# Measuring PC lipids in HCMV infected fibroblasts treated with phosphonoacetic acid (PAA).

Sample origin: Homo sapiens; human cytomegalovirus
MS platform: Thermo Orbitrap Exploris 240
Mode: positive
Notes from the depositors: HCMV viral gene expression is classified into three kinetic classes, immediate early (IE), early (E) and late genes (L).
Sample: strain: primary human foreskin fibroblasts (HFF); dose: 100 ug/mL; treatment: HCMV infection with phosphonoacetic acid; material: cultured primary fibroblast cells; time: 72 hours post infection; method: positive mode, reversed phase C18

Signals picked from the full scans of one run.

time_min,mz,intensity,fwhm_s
10.67,558.4512,6.4e4,9
10.68,1499.9891,1.3e5,13
10.68,782.5673,7.9e4,27
10.68,306.2904,6.2e4,13
10.72,536.1652,8.7e4,44
10.72,251.1641,8.1e4,71
10.72,236.1726,7.5e4,12
10.72,651.8658,6.9e4,21
10.72,574.4467,6.6e4,7
10.72,556.4412,6.3e4,10
10.73,726.6971,1.6e5,4
10.73,838.8392,8.2e4,11
10.73,1521.9721,8.0e4,10
10.75,954.7885,3.8e5,21
10.75,1461.0519,1.3e5,14
10.75,1347.4328,1.1e5,4
10.75,1305.3641,1.0e5,4
10.75,592.4571,9.7e4,60
10.75,614.4837,9.2e4,15
10.75,1498.0547,8.5e4,15
10.75,451.3751,7.4e4,10
10.75,575.1748,6.6e4,11
10.76,1423.0364,1.4e5,9
10.76,1427.9933,1.1e5,9
10.76,908.2583,6.3e4,13
10.78,804.6042,6.1e4,9
10.80,824.7705,1.2e5,4
10.80,707.4912,8.0e4,38
10.80,438.3786,7.0e4,43
10.80,821.1907,6.4e4,9
10.81,955.7919,2.2e5,22
10.81,1064.3033,1.6e5,7
10.81,1499.0678,1.3e5,16
10.81,822.7896,8.2e4,7
10.81,836.8073,8.1e4,6
10.83,752.7125,1.4e5,7
10.83,1433.0281,1.2e5,11
10.83,794.7595,1.1e5,6
10.83,980.8033,1.0e5,28
10.83,1064.8023,9.4e4,6
